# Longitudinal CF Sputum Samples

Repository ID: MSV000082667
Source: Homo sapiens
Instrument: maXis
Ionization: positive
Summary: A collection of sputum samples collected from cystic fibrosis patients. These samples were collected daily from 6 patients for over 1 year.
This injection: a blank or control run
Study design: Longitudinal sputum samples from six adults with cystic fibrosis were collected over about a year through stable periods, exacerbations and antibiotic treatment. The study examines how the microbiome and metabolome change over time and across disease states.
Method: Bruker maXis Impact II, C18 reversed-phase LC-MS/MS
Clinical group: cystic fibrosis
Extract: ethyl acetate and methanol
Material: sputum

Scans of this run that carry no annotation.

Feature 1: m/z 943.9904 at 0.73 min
943.982 1.00
185.041 0.12
173.027 0.10
621.842 0.10
795.850 0.09
851.804 0.09
289.924 0.08
189.007 0.07
846.868 0.07
746.083 0.07
324.728 0.06
651.047 0.06
622.045 0.06
421.111 0.06

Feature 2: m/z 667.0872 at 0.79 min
622.031 1.00
623.053 0.19
623.016 0.10
250.913 0.09
477.985 0.08
413.956 0.08
252.921 0.07
374.003 0.06
331.949 0.05
416.957 0.05
427.166 0.05
590.416 0.05
265.934 0.04
290.941 0.04

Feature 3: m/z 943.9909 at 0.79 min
943.997 1.00
757.233 0.13
624.980 0.12
329.787 0.09
337.055 0.09
498.495 0.09
622.037 0.09
666.826 0.09
819.056 0.08
428.894 0.08
934.715 0.08
447.977 0.07
769.662 0.07
749.461 0.06

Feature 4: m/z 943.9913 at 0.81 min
943.988 1.00
695.782 0.11
720.593 0.10
746.874 0.10
291.927 0.09
775.863 0.09
789.966 0.09
732.747 0.08
792.821 0.08
446.860 0.08
742.631 0.08
770.992 0.08
822.784 0.08
713.938 0.07

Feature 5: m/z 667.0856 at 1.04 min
622.031 1.00
540.002 0.14
623.036 0.13
621.872 0.09
541.002 0.09
624.019 0.08
371.964 0.07
391.957 0.07
540.155 0.07
245.940 0.06
475.972 0.06
266.916 0.05
267.918 0.05
394.828 0.05

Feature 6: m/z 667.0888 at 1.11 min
622.030 1.00
539.998 0.16
623.038 0.16
477.985 0.14
538.793 0.10
424.459 0.09
475.992 0.09
247.930 0.09
416.979 0.09
434.000 0.08
413.966 0.08
482.865 0.08
229.924 0.08
309.953 0.07

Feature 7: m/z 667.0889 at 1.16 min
622.029 1.00
475.998 0.16
536.887 0.16
246.934 0.14
621.910 0.13
455.993 0.12
478.027 0.12
415.936 0.11
477.994 0.10
633.873 0.10
641.016 0.10
623.026 0.10
415.967 0.10
432.970 0.10

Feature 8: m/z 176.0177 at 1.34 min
89.060 1.00
115.999 0.08
153.953 0.06

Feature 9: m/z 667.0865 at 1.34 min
622.026 1.00
623.028 0.16
624.034 0.11
302.126 0.10
393.971 0.09
316.935 0.09
476.029 0.09
555.861 0.09
260.928 0.09
566.080 0.08
415.971 0.08
540.018 0.08
506.781 0.08
560.096 0.08

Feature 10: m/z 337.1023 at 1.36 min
337.101 1.00
221.109 0.21
152.114 0.13
222.122 0.12
239.985 0.11
235.953 0.09
207.099 0.09
299.160 0.09
214.035 0.09
317.946 0.09
135.114 0.08
200.990 0.07
156.139 0.06
248.046 0.06

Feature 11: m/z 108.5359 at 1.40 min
87.007 1.00
89.061 0.70
96.009 0.65
86.003 0.54
107.013 0.54

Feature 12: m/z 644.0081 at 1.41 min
644.009 1.00
363.807 0.13
225.992 0.13
552.719 0.12
641.055 0.11
485.170 0.09
319.950 0.08
565.979 0.08
418.839 0.07
520.645 0.07
462.854 0.07
477.942 0.07
606.985 0.07
568.879 0.07

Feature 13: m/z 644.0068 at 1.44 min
378.723 1.00
216.912 0.96
641.011 0.96
641.498 0.96
463.229 0.93
303.155 0.83
443.895 0.83
555.081 0.83
133.067 0.79
401.968 0.79
495.936 0.76
602.684 0.76
224.938 0.72
565.784 0.72

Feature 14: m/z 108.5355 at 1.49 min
98.511 1.00
87.003 0.15
96.004 0.11
88.024 0.10
98.240 0.07

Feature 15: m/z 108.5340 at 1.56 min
87.003 1.00
96.010 0.78
86.005 0.17

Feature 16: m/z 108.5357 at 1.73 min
96.008 1.00
87.002 0.58
99.016 0.55
97.011 0.47
88.026 0.23

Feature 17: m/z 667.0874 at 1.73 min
622.029 1.00
623.042 0.23
380.859 0.11
287.952 0.10
345.888 0.09
540.007 0.09
133.982 0.08
475.970 0.08
558.016 0.08
393.965 0.08
308.910 0.07
605.348 0.07
548.147 0.07
206.952 0.07

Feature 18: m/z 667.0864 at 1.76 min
622.026 1.00
623.027 0.19
540.012 0.14
413.985 0.13
287.947 0.11
250.966 0.09
216.085 0.08
247.918 0.08
392.762 0.08
530.689 0.07
558.019 0.07
289.941 0.07
325.036 0.07
288.915 0.07

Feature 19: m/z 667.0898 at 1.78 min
622.031 1.00
475.991 0.13
540.017 0.12
623.046 0.10
204.980 0.08
623.008 0.08
271.928 0.07
558.007 0.07
477.002 0.07
610.849 0.06
296.913 0.06
366.001 0.05
627.085 0.05
331.961 0.05

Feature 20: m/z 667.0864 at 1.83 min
622.032 1.00
621.987 0.11
623.031 0.11
621.946 0.10
210.951 0.06
245.930 0.06
622.515 0.06
611.577 0.06
539.877 0.05
186.960 0.05
181.110 0.05
477.986 0.05
624.545 0.04
539.918 0.04

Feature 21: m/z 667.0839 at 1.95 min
622.027 1.00
623.031 0.15
620.954 0.10
540.007 0.07
622.217 0.07
469.934 0.06
308.936 0.06
558.013 0.06
455.990 0.06
246.916 0.05
412.945 0.05
475.989 0.05
373.970 0.05
471.010 0.05

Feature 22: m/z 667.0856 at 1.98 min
622.031 1.00
540.002 0.18
623.048 0.17
446.761 0.13
203.025 0.12
331.947 0.11
200.981 0.10
244.930 0.09
621.980 0.09
425.079 0.08
457.983 0.08
562.916 0.08
275.234 0.08
309.933 0.08

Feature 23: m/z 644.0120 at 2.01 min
644.012 1.00
641.010 0.20
632.939 0.18
414.948 0.17
449.545 0.15
235.995 0.13
602.011 0.12
396.954 0.11
527.755 0.11
250.179 0.11
368.894 0.11
386.915 0.11
175.035 0.10
342.929 0.10

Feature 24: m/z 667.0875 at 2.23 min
622.033 1.00
623.025 0.18
269.995 0.11
455.994 0.11
384.737 0.10
188.989 0.09
540.082 0.09
142.059 0.08
267.947 0.08
525.767 0.08
621.126 0.08
415.968 0.07
587.854 0.07
228.928 0.07

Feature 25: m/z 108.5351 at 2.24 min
98.011 1.00
96.009 0.97
85.002 0.88
87.001 0.79

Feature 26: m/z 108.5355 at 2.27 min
87.002 1.00
95.012 0.48
97.026 0.46
98.012 0.45
96.009 0.43

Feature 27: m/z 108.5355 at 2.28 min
87.001 1.00
96.009 0.52
99.026 0.39
82.067 0.31
106.031 0.29

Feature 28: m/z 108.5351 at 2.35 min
105.013 1.00
96.019 0.64
97.029 0.39

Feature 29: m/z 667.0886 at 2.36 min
622.027 1.00
623.025 0.17
411.980 0.12
247.994 0.09
183.066 0.08
578.212 0.08
331.951 0.08
473.871 0.08
622.988 0.08
540.002 0.07
558.019 0.07
392.987 0.06
370.871 0.06
494.021 0.06

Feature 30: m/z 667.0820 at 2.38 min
622.032 1.00
623.025 0.19
343.800 0.11
307.941 0.09
393.888 0.09
651.270 0.09
413.958 0.08
440.730 0.08
311.959 0.07
375.960 0.07
404.856 0.07
477.989 0.07
395.768 0.06
352.123 0.06

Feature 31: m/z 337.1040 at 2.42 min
337.106 1.00
279.957 0.13
147.013 0.09
197.136 0.08
293.998 0.08
203.108 0.08
317.090 0.07
231.091 0.07
235.133 0.07
261.002 0.07
299.083 0.07
331.224 0.07
254.012 0.06
149.061 0.06

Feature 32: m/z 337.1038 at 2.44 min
337.103 1.00
315.002 0.09
140.985 0.08
80.944 0.08
307.147 0.08
279.138 0.07
123.081 0.06
293.923 0.06
224.131 0.06
240.875 0.06
285.128 0.06
292.877 0.06
333.034 0.06
255.059 0.05

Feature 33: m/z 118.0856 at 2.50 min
118.085 1.00
105.522 0.15

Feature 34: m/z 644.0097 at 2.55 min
644.008 1.00
641.011 0.11
497.882 0.10
558.765 0.09
479.967 0.08
641.485 0.07
567.105 0.07
544.023 0.07
149.020 0.06
529.781 0.06
591.757 0.06
368.385 0.06
396.963 0.06
450.896 0.06

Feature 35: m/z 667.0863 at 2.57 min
622.026 1.00
540.002 0.13
299.174 0.10
623.039 0.09
623.009 0.07
267.937 0.07
477.981 0.07
372.892 0.06
331.953 0.06
207.987 0.06
288.955 0.05
430.800 0.05
621.852 0.05
664.995 0.05

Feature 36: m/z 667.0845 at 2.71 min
622.033 1.00
623.037 0.31
391.974 0.16
336.988 0.13
545.791 0.11
411.998 0.11
195.953 0.11
495.866 0.10
227.912 0.09
423.219 0.09
424.820 0.09
430.004 0.09
580.054 0.09
597.063 0.09

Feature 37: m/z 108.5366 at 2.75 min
98.513 1.00
96.011 0.11
82.466 0.05

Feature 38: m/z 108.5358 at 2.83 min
98.511 1.00
87.002 0.23
97.511 0.09
96.008 0.09

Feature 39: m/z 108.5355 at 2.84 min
96.010 1.00
87.003 0.18
98.017 0.18
97.029 0.17

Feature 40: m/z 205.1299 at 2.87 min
205.128 1.00
90.946 0.10
143.995 0.09
151.974 0.09
114.993 0.07
109.017 0.05

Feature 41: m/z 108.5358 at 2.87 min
78.001 1.00
95.998 0.81
95.013 0.68
105.011 0.57
97.012 0.51

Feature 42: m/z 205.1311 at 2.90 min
205.133 1.00
178.119 0.21
144.986 0.13
176.015 0.11
179.037 0.10
181.001 0.09
84.961 0.08
148.087 0.05

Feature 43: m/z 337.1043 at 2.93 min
337.107 1.00
169.984 0.19
230.991 0.11
253.034 0.11
265.261 0.10
117.995 0.09
200.856 0.09
278.927 0.09
283.270 0.09
279.038 0.08
199.095 0.06
335.143 0.05

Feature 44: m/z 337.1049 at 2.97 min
337.106 1.00
335.196 0.12
239.875 0.09
118.932 0.08
311.976 0.08
248.245 0.07
222.113 0.07
214.982 0.06
322.055 0.06
164.913 0.06
334.948 0.06
296.935 0.05
299.155 0.04
246.912 0.04

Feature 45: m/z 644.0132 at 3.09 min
644.007 1.00
641.005 0.17
641.500 0.16
431.130 0.14
534.940 0.11
411.929 0.10
603.042 0.10
550.879 0.09
442.823 0.09
490.773 0.09
448.893 0.08
470.723 0.08
602.008 0.08
390.983 0.08

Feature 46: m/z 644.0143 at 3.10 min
644.016 1.00
389.851 0.11
641.488 0.11
502.910 0.09
502.972 0.09
226.118 0.08
495.937 0.08
640.989 0.08
380.879 0.08
460.856 0.08
531.945 0.08
430.888 0.07
528.856 0.07
557.411 0.06

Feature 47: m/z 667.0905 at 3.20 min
622.032 1.00
269.940 0.17
623.046 0.17
621.965 0.17
335.918 0.12
550.523 0.10
498.953 0.09
558.036 0.09
448.548 0.08
204.897 0.08
456.003 0.08
212.971 0.07
413.983 0.07
456.929 0.07

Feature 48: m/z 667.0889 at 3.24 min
622.027 1.00
623.032 0.15
455.983 0.14
623.006 0.13
233.037 0.11
244.924 0.11
477.995 0.10
191.958 0.10
303.055 0.10
317.206 0.09
622.133 0.09
90.976 0.08
362.797 0.08
554.915 0.08

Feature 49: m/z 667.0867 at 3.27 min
622.037 1.00
418.877 0.21
393.980 0.20
263.957 0.19
638.043 0.18
358.807 0.17
539.994 0.15
621.958 0.14
623.030 0.14
266.925 0.12
588.397 0.12
631.756 0.12
561.754 0.12
249.993 0.12

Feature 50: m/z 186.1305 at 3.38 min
163.114 1.00
186.127 0.28
175.068 0.16
181.123 0.14
139.990 0.12
125.969 0.11
127.034 0.11
128.940 0.11
161.965 0.11
145.065 0.11
100.951 0.10
181.944 0.10
132.984 0.09
127.092 0.09

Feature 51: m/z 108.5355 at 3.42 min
98.512 1.00
87.004 0.26
96.008 0.15
97.517 0.07
99.511 0.06

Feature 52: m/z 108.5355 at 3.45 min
98.012 1.00
87.004 0.84
95.012 0.66
106.013 0.55
96.008 0.50

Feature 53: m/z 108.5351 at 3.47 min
96.007 1.00
97.025 0.32
94.010 0.28
87.003 0.27
90.901 0.25

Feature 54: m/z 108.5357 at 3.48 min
98.512 1.00
87.001 0.32
96.009 0.11
86.007 0.11
100.415 0.07

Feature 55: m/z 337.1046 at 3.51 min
337.105 1.00
194.901 0.11
99.989 0.09
228.979 0.08
316.928 0.07
274.011 0.07
301.067 0.07
105.026 0.06
294.965 0.06
193.001 0.06
325.877 0.06
278.046 0.06
335.203 0.06
141.065 0.05

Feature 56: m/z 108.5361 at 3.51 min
98.511 1.00
105.017 0.16
96.008 0.14
97.515 0.13
98.065 0.07

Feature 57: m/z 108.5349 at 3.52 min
87.003 1.00
96.008 0.88
86.005 0.42
80.015 0.36

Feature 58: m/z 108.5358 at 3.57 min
87.003 1.00
96.008 0.94
88.020 0.26
99.008 0.18

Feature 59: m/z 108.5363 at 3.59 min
87.000 1.00
99.013 0.79
96.008 0.69
90.949 0.50

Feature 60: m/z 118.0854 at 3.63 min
118.084 1.00
105.515 0.15

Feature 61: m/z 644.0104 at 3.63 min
644.007 1.00
434.810 0.17
640.984 0.16
515.772 0.13
623.786 0.13
472.972 0.12
474.888 0.12
583.008 0.12
314.933 0.11
550.890 0.10
436.869 0.10
507.094 0.10
539.816 0.10
275.055 0.10

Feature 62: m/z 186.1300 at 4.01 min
163.114 1.00
186.130 0.58
181.124 0.38
180.018 0.30
164.907 0.16
141.018 0.15
145.112 0.15
182.132 0.14
173.117 0.13
125.981 0.10
143.997 0.10
164.109 0.10
163.937 0.10
181.102 0.09

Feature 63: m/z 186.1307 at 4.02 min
163.115 1.00
186.130 0.63
181.126 0.33
182.131 0.19
134.000 0.14
118.090 0.14
89.042 0.13
145.113 0.13
137.054 0.12
145.043 0.12
75.022 0.11
93.037 0.11
181.954 0.11
127.091 0.11

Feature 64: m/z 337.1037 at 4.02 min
337.103 1.00
290.944 0.13
319.158 0.08
149.019 0.08
319.281 0.08
296.971 0.08
256.964 0.07
175.898 0.06
299.164 0.06
253.090 0.06
284.076 0.05
197.959 0.05
198.989 0.05
257.991 0.05

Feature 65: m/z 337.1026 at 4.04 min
337.105 1.00
238.078 0.10
95.086 0.09
275.201 0.08
89.055 0.08
121.100 0.08
172.907 0.07
299.975 0.07
257.030 0.07
105.036 0.07
252.867 0.07
277.821 0.07
278.893 0.06
163.002 0.06

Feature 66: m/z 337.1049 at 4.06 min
337.104 1.00
271.984 0.16
166.903 0.15
298.067 0.14
307.992 0.13
330.934 0.13
168.950 0.11
179.034 0.11
239.237 0.10
199.999 0.10
228.896 0.10
229.997 0.10
261.033 0.10
267.044 0.09

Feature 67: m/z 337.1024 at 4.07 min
337.100 1.00
230.879 0.12
250.955 0.09
273.945 0.09
286.964 0.09
246.940 0.08
83.020 0.08
207.131 0.08
213.009 0.08
251.933 0.07
244.005 0.05
241.179 0.04

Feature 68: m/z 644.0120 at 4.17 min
644.012 1.00
543.020 0.16
624.627 0.16
319.011 0.13
559.848 0.12
124.077 0.12
518.831 0.12
154.888 0.11
316.929 0.11
399.829 0.11
567.271 0.11
556.843 0.11
408.965 0.10
467.859 0.10

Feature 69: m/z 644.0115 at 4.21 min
644.008 1.00
350.899 0.10
607.026 0.09
368.911 0.08
543.479 0.07
152.057 0.07
567.811 0.07
589.213 0.07
623.097 0.06
504.907 0.06
598.948 0.06
641.488 0.06
561.852 0.06
607.280 0.05

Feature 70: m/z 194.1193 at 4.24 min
194.119 1.00
178.092 0.14
110.984 0.13
110.902 0.12
136.040 0.11
170.971 0.11
176.034 0.11
135.947 0.10
177.164 0.08
177.030 0.06
171.978 0.05

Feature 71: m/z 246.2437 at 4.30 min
246.242 1.00
222.967 0.15
233.983 0.12
165.981 0.09
132.000 0.09
228.232 0.09
106.086 0.07
120.078 0.06
173.107 0.06
166.117 0.06
173.009 0.05
212.012 0.05
222.840 0.05
219.024 0.05

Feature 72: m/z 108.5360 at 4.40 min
98.512 1.00
96.009 0.23
97.514 0.20
87.005 0.09
100.295 0.06
97.690 0.03

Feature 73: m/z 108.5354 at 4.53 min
87.003 1.00
97.026 0.80
107.018 0.73
95.010 0.53

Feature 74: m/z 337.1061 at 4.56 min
337.104 1.00
296.936 0.11
185.190 0.09
250.919 0.07
297.239 0.07
246.921 0.07
278.896 0.07
293.924 0.07
263.993 0.06
315.933 0.06
254.871 0.06
312.925 0.06
300.919 0.06
192.910 0.05

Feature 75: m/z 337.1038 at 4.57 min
337.107 1.00
300.986 0.10
133.106 0.08
266.067 0.07
195.015 0.06
166.030 0.05
221.226 0.05
111.042 0.05
335.226 0.05
140.903 0.04
294.051 0.04
294.118 0.04
210.155 0.04
164.929 0.04

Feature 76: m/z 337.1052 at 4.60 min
337.102 1.00
274.138 0.12
333.946 0.11
151.094 0.10
195.976 0.09
278.052 0.09
152.056 0.09
299.070 0.09
182.894 0.08
329.780 0.08
135.000 0.08
181.121 0.07
276.972 0.07
294.235 0.07

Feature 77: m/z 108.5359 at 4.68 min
98.512 1.00
97.512 0.32
87.002 0.29
96.007 0.20
74.973 0.10

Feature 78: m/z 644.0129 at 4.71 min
644.010 1.00
311.991 0.11
401.408 0.11
89.060 0.09
477.909 0.09
197.099 0.08
594.030 0.08
560.898 0.08
199.004 0.07
223.159 0.07
448.939 0.07
377.135 0.07
466.021 0.07
573.911 0.07

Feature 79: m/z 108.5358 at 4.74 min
87.008 1.00
96.008 0.80
88.017 0.47
77.998 0.27

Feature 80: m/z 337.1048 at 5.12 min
337.104 1.00
206.032 0.11
272.953 0.10
197.008 0.09
253.106 0.08
333.914 0.08
219.021 0.07
331.217 0.07
299.994 0.07
237.214 0.06
234.032 0.06
331.927 0.05
262.986 0.05
225.044 0.04

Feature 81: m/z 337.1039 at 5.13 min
337.104 1.00
242.928 0.11
335.254 0.11
291.920 0.10
299.049 0.10
125.068 0.10
228.918 0.09
319.189 0.08
257.160 0.07
314.051 0.07
257.198 0.07
290.868 0.07
299.167 0.07
307.867 0.07

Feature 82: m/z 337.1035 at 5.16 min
337.107 1.00
292.230 0.15
269.912 0.11
335.186 0.10
296.926 0.10
272.895 0.08
256.875 0.07
303.011 0.07
186.921 0.06
264.078 0.05
239.133 0.05
273.988 0.05

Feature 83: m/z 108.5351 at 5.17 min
98.513 1.00
97.518 0.11
87.005 0.09
96.006 0.08
98.561 0.08
105.517 0.06

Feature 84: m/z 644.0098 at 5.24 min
644.009 1.00
641.010 0.16
640.950 0.16
527.333 0.09
597.739 0.09
252.176 0.08
271.978 0.08
102.070 0.07
516.228 0.07
344.856 0.07
590.799 0.07
624.889 0.07
555.786 0.06
127.045 0.06

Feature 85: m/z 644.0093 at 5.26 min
644.009 1.00
640.875 0.27
641.068 0.20
561.947 0.17
579.953 0.16
640.989 0.15
580.872 0.14
264.271 0.13
376.945 0.12
420.997 0.12
624.977 0.12
280.846 0.11
264.163 0.11
259.174 0.10

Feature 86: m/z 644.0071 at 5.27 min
644.013 1.00
350.768 0.15
581.248 0.15
425.871 0.13
205.099 0.11
260.940 0.11
410.023 0.10
133.082 0.09
442.944 0.09
534.708 0.09
638.796 0.09
151.031 0.08
334.805 0.08
540.887 0.08

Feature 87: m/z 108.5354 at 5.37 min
87.003 1.00
86.004 0.38
98.015 0.36
90.021 0.32
99.010 0.15

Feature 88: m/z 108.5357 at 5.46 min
96.006 1.00
99.948 0.91
88.021 0.77
87.966 0.34

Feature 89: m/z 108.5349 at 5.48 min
96.009 1.00
92.129 0.31

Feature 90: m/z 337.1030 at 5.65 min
337.102 1.00
132.891 0.14
230.881 0.10
256.008 0.10
303.020 0.10
171.115 0.09
210.914 0.09
248.879 0.09
335.136 0.09
276.986 0.08
240.013 0.07
324.025 0.07

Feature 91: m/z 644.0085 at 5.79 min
644.015 1.00
520.974 0.14
399.855 0.12
472.802 0.12
579.694 0.12
641.081 0.11
112.039 0.10
372.813 0.10
292.911 0.10
534.862 0.10
570.698 0.10
551.230 0.09
205.131 0.09
393.919 0.09
